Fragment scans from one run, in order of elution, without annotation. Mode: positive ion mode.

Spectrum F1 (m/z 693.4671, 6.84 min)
+++, over 30%	691.4613
++, 5 to 30%	693.4680

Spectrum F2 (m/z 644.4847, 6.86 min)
+++, over 30%	255.2320 642.4793
++, 5 to 30%	256.2355 625.4515
+, up to 5%	89.0592 133.0855 419.2263 626.4559 644.4844

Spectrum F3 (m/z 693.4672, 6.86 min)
+++, over 30%	691.4610
++, 5 to 30%	693.4670

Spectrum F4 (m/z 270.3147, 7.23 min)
+++, over 30%	228.2308 270.3121
++, 5 to 30%	107.0848 158.1612 167.9783 227.1977 246.2500 251.1764 254.2884
+, up to 5%	229.2359

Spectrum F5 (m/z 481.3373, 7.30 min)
+++, over 30%	283.2626
++, 5 to 30%	89.0588 133.0830 177.1117 284.2658 479.3338
+, up to 5%	95.0863 102.0691 134.0900 155.0996 239.2368 254.1324

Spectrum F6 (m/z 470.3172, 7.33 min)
+++, over 30%	283.2626 470.3156
++, 5 to 30%	89.0589 133.0835 166.0912 239.2373 284.2672 397.2570
+, up to 5%	81.0700 83.0882 95.0869 96.0890 107.0851 232.1297 326.0834 357.2627

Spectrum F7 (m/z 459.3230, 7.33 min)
+++, over 30%	283.2628
++, 5 to 30%	89.0596 133.0848 177.1132 239.2349 284.2660 457.3488
+, up to 5%	84.0510 87.0456 95.0873 155.0967 175.1008 178.1172 199.1206 221.1400 265.1565 307.2596 310.3104

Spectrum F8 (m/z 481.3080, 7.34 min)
+++, over 30%	283.2620 481.3081
++, 5 to 30%	89.0589 133.0858 177.1117 284.2660 479.3388
+, up to 5%	85.0999 95.0851 175.0945 188.1107 199.1682 221.1366 239.2350 283.1015 285.2650

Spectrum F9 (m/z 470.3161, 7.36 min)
+++, over 30%	283.2647 470.3136
++, 5 to 30%	89.0593 144.0783 177.1107 193.1346 221.1194 240.2465 241.1671 284.2671 322.3139 367.0568 397.2551
+, up to 5%	171.1028 194.9385 217.1919 297.1754 467.3214

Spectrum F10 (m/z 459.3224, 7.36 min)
+++, over 30%	283.2626 284.2675
++, 5 to 30%	89.0581 95.0870 131.0697 133.0862 134.0845 177.1125 239.2372
+, up to 5%	113.1339 142.0876 171.1388 174.1189 190.2386 221.0808 307.2643 439.9254 457.3531

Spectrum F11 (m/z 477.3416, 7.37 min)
+++, over 30%	255.2313
++, 5 to 30%	256.2354 283.2637
+, up to 5%	89.0590 98.9844 118.9968 133.0889 143.1076 233.2071 257.2466 284.2683

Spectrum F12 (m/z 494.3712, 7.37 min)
+++, over 30%	255.2317
++, 5 to 30%	124.1210 135.1157 171.1440 256.2352 283.2705 494.3747
+, up to 5%	80.0572 89.0573 149.1358 165.1682 185.9015 193.0787 267.1437 320.6945 442.4575 449.3390 458.3737

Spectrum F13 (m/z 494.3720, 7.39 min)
+++, over 30%	255.2321
++, 5 to 30%	256.2370 283.2690 494.3723
+, up to 5%	80.0524 133.0819 137.0517 141.1157 155.0996 186.9252 215.1407 257.2363 284.2729 309.2784 310.2811 322.2586 439.7500 449.3477

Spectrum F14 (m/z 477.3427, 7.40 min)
+++, over 30%	255.2318
++, 5 to 30%	95.0879 227.2026 255.0867 256.2359 283.2621
+, up to 5%	81.0693 89.0612 99.0666 116.9924 118.0715 145.1059 146.0974 187.1369 237.1868 247.1768 299.2590 373.2314

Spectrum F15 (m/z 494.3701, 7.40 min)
+++, over 30%	255.2316
++, 5 to 30%	87.0423 89.0614 102.0685 124.0796 133.0857 155.1002 177.1099 221.1379 227.2016 256.2349 309.2835 373.3087 449.3567 494.3703
+, up to 5%	145.0998 241.0878 271.1126

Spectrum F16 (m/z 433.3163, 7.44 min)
+++, over 30%	255.2331
++, 5 to 30%	98.9846 256.2308 431.3031
+, up to 5%	81.0655 95.0847 109.0996 209.8194 245.0387 249.1405 254.2369 261.2632 284.2779 310.2861 315.2676 333.0944 355.2846 418.3192

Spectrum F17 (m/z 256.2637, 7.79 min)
+++, over 30%	256.2664
++, 5 to 30%	85.1067
+, up to 5%	112.1142 219.1988

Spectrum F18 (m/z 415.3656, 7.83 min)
+++, over 30%	151.0750
++, 5 to 30%	152.0784 191.1074 309.2765
+, up to 5%	81.0702 83.0860 83.9439 95.0865 111.1190 131.1011 135.0455 151.0384 153.0728 177.0930 219.1389 239.2439 286.1403 415.3600

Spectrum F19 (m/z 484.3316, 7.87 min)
+++, over 30%	311.2956
++, 5 to 30%	133.0836 177.1107 249.2632 268.2738 283.2670 312.2978 313.3028 481.3489 482.3683 482.4014
+, up to 5%	85.1002 149.1356 175.1335 217.2052 340.2487 421.2312 482.3322

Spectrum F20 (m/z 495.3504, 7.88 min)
+++, over 30%	311.2945
++, 5 to 30%	89.0590 133.0852 177.1106 283.2647 312.2988
+, up to 5%	146.0950 155.1000 199.1237 221.1365 227.1972 243.1620 265.1648 267.2641 425.2850

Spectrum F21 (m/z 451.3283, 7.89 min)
+++, over 30%	311.2945
++, 5 to 30%	89.0616 90.0620 98.9820 133.0841 171.1378 183.1719 227.2019 267.2733 312.3020
+, up to 5%	82.0782 124.0812 135.1190 177.0923 184.1184 193.9664 353.2177 381.2550

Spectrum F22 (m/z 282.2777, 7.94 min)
+++, over 30%	282.2809
++, 5 to 30%	83.0867 157.1130 226.2242 240.2710 264.2664 265.2755

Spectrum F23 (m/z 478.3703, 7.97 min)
+++, over 30%	283.2639
++, 5 to 30%	87.0422 89.0595 98.9837 123.1181 133.0856 227.1139 283.3485 284.2697 311.2917 312.2943
+, up to 5%	188.1542 199.1324 203.0897 255.2298 305.9139 380.3580 464.2827

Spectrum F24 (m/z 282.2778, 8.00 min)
+++, over 30%	282.2764
++, 5 to 30%	79.0572 83.0711 83.0932 95.0866 97.0836 97.1023 111.0757 124.1011 151.0628 157.0789 166.1609 194.1945 223.2072 241.8714

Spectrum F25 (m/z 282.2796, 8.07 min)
+++, over 30%	282.2827
++, 5 to 30%	81.0704 83.0841 85.1014 89.0602 95.0869 97.1021 109.1003 138.1191 158.1526 208.8825 229.0072 264.2780 265.2696 266.2822

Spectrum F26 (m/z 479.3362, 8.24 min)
+++, over 30%	311.2948 479.3344
++, 5 to 30%	89.0579 188.1024 188.1257 196.0569 283.2627 284.2743 298.2807 312.2948
+, up to 5%	133.0871 148.8154 149.1340 171.1388 199.9056 266.1517 419.3377 441.4459

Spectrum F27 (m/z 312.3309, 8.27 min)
+++, over 30%	97.1066 104.0741 123.1182 129.1702 139.1133 145.1029 159.1112 160.1183 171.1164 187.1512 199.1167 256.8700 270.2758 270.3128
++, 5 to 30%	201.1599 266.2775

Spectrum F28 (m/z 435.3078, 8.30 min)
+++, over 30%	98.9840
++, 5 to 30%	100.9859 121.1005 133.0873 140.0055 163.1441 185.0597 195.1248 196.9747 210.9881 251.1382 264.2743 283.2728 311.2898 312.3025 318.2072 353.3573 433.3024

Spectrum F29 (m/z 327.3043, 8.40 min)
+++, over 30%	284.2940
++, 5 to 30%	111.1128 131.0845 241.1960 285.2959 286.3036 327.3026
+, up to 5%	84.0812 98.1262 135.9067 142.1568 147.1102 159.1089 215.1861 266.2835 287.3110 298.3058 309.6649

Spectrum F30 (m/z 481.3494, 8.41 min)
+++, over 30%	481.3528
++, 5 to 30%	95.0818 121.0673 153.0535 172.0931 177.1069 186.1045 199.1662 271.1647 311.2926 339.3080 347.3611 363.3278 420.3407 421.3687 423.7453 479.3104 479.3486

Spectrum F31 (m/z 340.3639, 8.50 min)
+++, over 30%	138.1252 139.1129 145.1028 171.1185 254.2839 284.2936 322.3170 330.7842 338.3382
++, 5 to 30%	132.0831 145.0837 156.1189 159.1135 163.1525 208.0123 242.1698 270.0995 298.3192

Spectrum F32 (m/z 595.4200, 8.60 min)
+++, over 30%	339.3263 595.4182
++, 5 to 30%	227.1991 311.2928 340.3318 577.4653 592.4174
+, up to 5%	173.1542 177.1107 279.2324 310.3127 311.1555 312.3003 313.3117 339.3661 417.3777 578.4683 593.4276

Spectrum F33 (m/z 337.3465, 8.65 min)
+++, over 30%	337.3481
++, 5 to 30%	81.0681 85.0992 95.0839
+, up to 5%	83.0845 86.0962 96.0787 109.1064 111.1181 123.0989 133.0847 137.1337 143.0835 155.1778 170.1564 196.0879 249.2582 259.1498

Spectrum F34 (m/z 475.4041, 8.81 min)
+++, over 30%	98.9832
++, 5 to 30%	116.9939 127.1442 178.9672 229.2184 267.1736 296.3035 383.1422 435.3622 447.4079 448.4196 473.2746
+, up to 5%	107.0678 109.0986 181.0211 198.1848 223.1480 324.2733

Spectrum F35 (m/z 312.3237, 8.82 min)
+++, over 30%	312.3269
+, up to 5%	171.0990 190.1626 196.1744 247.2446 251.1818 265.2542 294.3143 310.3115

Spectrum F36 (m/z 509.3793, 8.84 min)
+++, over 30%	227.1991 509.3754
++, 5 to 30%	142.0271 155.1767 165.1678 183.1426 201.1148 228.2084 242.1531 262.2527 271.2253 311.2903 472.4553 490.4592 506.3498 507.3602
+, up to 5%	133.0824 480.2422

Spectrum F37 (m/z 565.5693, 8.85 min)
+++, over 30%	282.2797 310.3096 565.5760
++, 5 to 30%	93.0735 137.1382 166.0737 175.1291 177.1118 227.2025 281.2883 283.2763 299.3077 309.3302 311.3058 327.3342 328.3371 339.3245 342.3486

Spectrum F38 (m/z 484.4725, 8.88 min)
+++, over 30%	238.2551 466.4649 484.4759
++, 5 to 30%	87.0486 214.2161 224.2415 226.2563 227.1991 228.2302 242.2425 252.2720 256.2602 257.2653 394.3384 448.4490 467.4669 468.4774 482.2578

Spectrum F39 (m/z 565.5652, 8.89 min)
+++, over 30%	282.2809 310.3113 565.5703
++, 5 to 30%	281.3000 283.2783 299.3024 309.3300 311.3145 327.3388 563.4853
+, up to 5%	227.1940 300.3075 328.3414 341.3354 446.4090 562.3333 562.5319 563.3820

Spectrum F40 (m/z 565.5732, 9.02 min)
+++, over 30%	282.2789 310.3096 565.5685
++, 5 to 30%	281.2955 283.2808 299.3065 309.3272 311.3118 327.3357
+, up to 5%	117.0891 146.1102 175.1305 228.2023 255.2323 284.2851 300.3063 312.3145 328.3356

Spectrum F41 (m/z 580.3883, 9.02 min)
+++, over 30%	227.1971 255.2342 283.2627 580.3843
++, 5 to 30%	81.0704 89.0620 123.1179 171.1397 228.2081 279.2360 293.2445 543.4674 559.4682 561.4490 577.4501 577.9061 578.4077 578.4376

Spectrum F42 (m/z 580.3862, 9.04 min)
+++, over 30%	580.3881
++, 5 to 30%	81.0309 133.1035 175.1473 227.2007 244.1664 255.2336 256.2347 267.2336 282.2803 283.2820 407.3855 561.4842 562.4878 577.4423 577.4888 578.4223 578.4790

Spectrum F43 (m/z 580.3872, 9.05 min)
+++, over 30%	117.0978 123.1133 155.1053 165.1707 183.1795 186.1333 195.1438 227.2009 255.2285 277.2135 279.2299 284.3015 298.2798 418.3758 562.4666 563.4911 578.4224 578.4901

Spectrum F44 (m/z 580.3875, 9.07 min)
+++, over 30%	580.3884
++, 5 to 30%	95.0830 109.0993 141.1241 171.1406 227.2035 238.2169 255.2330 280.2598 325.2946 401.4236 407.3893 415.0792 548.3856 559.4745 564.5561 577.4918 578.5021

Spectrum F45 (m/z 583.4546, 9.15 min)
+++, over 30%	581.4415 583.4565
+, up to 5%	117.0875 133.0854 580.3889 581.5262

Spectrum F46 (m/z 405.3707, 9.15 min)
+++, over 30%	403.3490 405.3702
++, 5 to 30%	83.0837 97.0999 137.0614 138.0568 139.0674 183.1201 191.1146 197.1232 223.1379 226.1588 227.1975 237.1384 249.1541 255.2274 293.2472 329.2352

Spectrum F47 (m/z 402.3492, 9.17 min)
+++, over 30%	402.3486
++, 5 to 30%	136.0515 137.0576 138.0662 177.0885 191.1087
+, up to 5%	83.0826 97.0312 97.0993 135.0736 163.0780 178.0946 179.0903 228.2128 290.2226 308.2995 391.4459 400.3671

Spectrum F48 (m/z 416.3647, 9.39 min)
+++, over 30%	151.0753 416.3676
++, 5 to 30%	122.0693 150.0693 152.0787 164.0801 191.1080 213.9348 369.2246 387.3241 414.3872
+, up to 5%	89.0616 145.1023 161.0552 163.1108 176.1472 303.2289 311.2962

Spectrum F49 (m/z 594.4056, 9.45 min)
+++, over 30%	594.4070
++, 5 to 30%	85.0945 87.0421 145.1033 205.1015 227.2012 255.2302 283.2711 293.2085 310.3100 327.3338 328.3389 331.1879 559.4650 577.5156 591.5663 591.9756 592.5375

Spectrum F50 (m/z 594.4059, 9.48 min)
+++, over 30%	594.4112
++, 5 to 30%	127.1473 177.1120 189.0842 200.1691 227.2063 228.2088 255.2305 281.2769 283.2676 310.3040 313.2724 397.3479 458.9795 483.3460 581.4718 591.9257 592.5793

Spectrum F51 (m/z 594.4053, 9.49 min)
+++, over 30%	594.4041
++, 5 to 30%	87.0502 99.1152 133.0897 199.1755 211.2439 227.2017 228.1376 229.2090 275.2743 284.2706 310.2830 310.3129 311.2952 327.3480 575.4988 592.3372 592.5139

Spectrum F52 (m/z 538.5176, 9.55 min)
+++, over 30%	520.5089 536.5767 538.5251
++, 5 to 30%	135.0825 156.1748 172.8545 205.1909 228.2023 238.2568 262.2549 282.2803 284.2970 324.9887 402.3716 480.5008 481.4738 520.2680 521.5112

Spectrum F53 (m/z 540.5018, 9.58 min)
+++, over 30%	480.4783 520.5128 538.5245
++, 5 to 30%	89.0625 228.2300 238.2524 243.2517 252.2722 256.2568 270.2844 284.2873 366.8066 481.4784 483.2833 498.4289 522.4857 537.5760 540.4995

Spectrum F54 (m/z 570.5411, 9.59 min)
+++, over 30%	552.5334 570.5463
++, 5 to 30%	266.2831 268.2615 280.2994 284.2926 298.3117 302.3022 510.4911 534.5308 535.5255 550.5231 553.5522 554.5452 567.4592 568.4625
+, up to 5%	81.0694 285.3002

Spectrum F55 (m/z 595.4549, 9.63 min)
+++, over 30%	595.4587
++, 5 to 30%	87.0481 165.1339 199.1278 203.1768 227.2043 241.1761 264.2212 283.2569 297.0780 299.0695 310.3112 312.2829 577.4937 592.4935 592.5317 593.4935 593.5310

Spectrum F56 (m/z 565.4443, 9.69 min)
+++, over 30%	565.4423
++, 5 to 30%	229.2028 251.2376 282.2800 300.2885 326.2600 546.5311 546.9223 562.3541 563.3372
+, up to 5%	151.1301 186.0838 193.1568 282.2253 283.2741 312.3043 343.2894 546.4651

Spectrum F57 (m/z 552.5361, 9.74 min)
+++, over 30%	270.2774 534.5268 535.5261 552.5391
++, 5 to 30%	109.1024 177.1104 227.1997 242.2474 252.2679 253.2735 271.2826 288.2853 292.3029 298.3416 310.3053 494.4867 516.5140 536.4936

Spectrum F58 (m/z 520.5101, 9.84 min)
+++, over 30%	264.2678 520.5118
++, 5 to 30%	252.2712 265.2773 282.2780 503.5007
+, up to 5%	93.0621 96.0801 107.0846 133.0816 242.2812 243.1870 283.2615 495.8436 502.5045 517.3384 518.3537 518.5239

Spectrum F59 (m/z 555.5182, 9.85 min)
+++, over 30%	494.4945
++, 5 to 30%	228.2314 238.2553 242.2490 252.2672 256.2641 266.2872 271.2840 284.2866 495.5042 496.5109 534.5212 535.5369 536.5066 537.5142 552.5375 553.5446 555.5252

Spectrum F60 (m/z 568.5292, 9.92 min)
+++, over 30%	508.5139 509.5063 550.5264 568.5359
++, 5 to 30%	125.1151 133.0865 170.0787 181.1250 198.2194 227.1974 241.2697 252.2680 266.2836 267.2820 282.2827 283.2859 527.5324 547.5354

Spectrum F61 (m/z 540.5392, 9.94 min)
+++, over 30%	270.2764 522.5239 540.5324
++, 5 to 30%	144.0897 252.2645 256.2556 264.2729 266.2839 282.2859 284.2953 288.2835 298.3107 504.5181 520.5057 521.5078 522.4681 523.5366 524.5274

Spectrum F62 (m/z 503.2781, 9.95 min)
+++, over 30%	503.2823
++, 5 to 30%	251.1890 264.2603 319.1395 400.2391 457.2743 501.3507 501.4465

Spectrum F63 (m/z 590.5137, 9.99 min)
+++, over 30%	590.5059
++, 5 to 30%	141.1069 142.1193 292.2886 518.3129 523.4525 526.4247 586.9068 587.4236 587.5405
+, up to 5%	171.1154 282.2854 307.1964 508.5175 587.9046 588.4456

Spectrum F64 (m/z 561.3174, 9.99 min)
+++, over 30%	559.3729 559.5257
++, 5 to 30%	124.0863 239.1297 259.2126 264.2647 276.8968 288.1630 311.9982 348.2819 399.2479 469.3100 486.4918 515.3302 516.3170 534.4747 558.3251 559.4760

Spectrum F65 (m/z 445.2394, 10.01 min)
+++, over 30%	445.2405
++, 5 to 30%	121.0664 149.0883 165.0918 213.1656 249.1410 399.2294 443.3132 443.3592 443.4406
+, up to 5%	390.3066

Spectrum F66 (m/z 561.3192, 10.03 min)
+++, over 30%	559.3801 559.5134
++, 5 to 30%	153.0603 227.0938 230.2040 265.2660 282.2807 310.3084 352.2759 401.2139 458.2830 501.4488 513.3730 515.3205 516.3245 541.9125 547.3273 558.4521

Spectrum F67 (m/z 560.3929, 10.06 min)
+++, over 30%	101.0482 124.0830 160.1344 279.2313 292.0126 375.3997 382.1675 393.2042 401.2317 459.2913 490.2422 515.3192 516.3228 542.1936 557.0385 557.3666 557.5351 558.4302

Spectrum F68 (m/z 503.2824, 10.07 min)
+++, over 30%	503.2791
++, 5 to 30%	89.0617 117.0838 199.1355 256.0380 311.2946 343.1610 399.2288 400.2397 457.2491 457.2733 459.2858 473.4671 500.3204 500.3609 501.3657
+, up to 5%	361.1433 485.3498

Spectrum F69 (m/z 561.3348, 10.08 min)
+++, over 30%	559.3833
++, 5 to 30%	124.0898 222.1447 282.2799 295.1743 411.2701 446.4108 504.6155 515.3286 521.3853 527.4006 558.5211 558.9881 559.2604 559.4470 559.5153
+, up to 5%	133.0740 558.4889

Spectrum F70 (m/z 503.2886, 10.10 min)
+++, over 30%	503.2849
++, 5 to 30%	457.2780 500.4408 501.3310
+, up to 5%	347.1486 501.3735

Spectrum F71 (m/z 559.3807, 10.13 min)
+++, over 30%	559.3839
++, 5 to 30%	191.0942 203.1322 253.2521 264.2663 349.2774 418.3553 457.2883 458.2665 515.3049 556.3018 556.3500 556.5021 557.3698 557.4146

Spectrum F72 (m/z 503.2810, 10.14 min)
+++, over 30%	503.2844
++, 5 to 30%	115.0813 193.1187 227.0977 343.1661 399.2049 454.3491 457.2777 501.3666

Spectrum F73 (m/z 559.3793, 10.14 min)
+++, over 30%	559.3861
++, 5 to 30%	155.1022 159.1291 179.7885 183.0730 205.1242 227.0495 267.9610 302.2888 423.3527 458.2817 469.3132 515.3337 516.3292 556.4011 557.3541 557.4063 557.4931

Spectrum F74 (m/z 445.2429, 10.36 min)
+++, over 30%	445.2424
++, 5 to 30%	341.1960 399.2322 400.2244 443.2899 443.3323 443.4081

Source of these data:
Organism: Homo sapiens
Mass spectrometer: maXis impact HD
Extract: 90% ethanol-water
Method: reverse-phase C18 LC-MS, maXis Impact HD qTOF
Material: stool (fecal swab)
Project: American Gut Phase 1 - Metabolomics
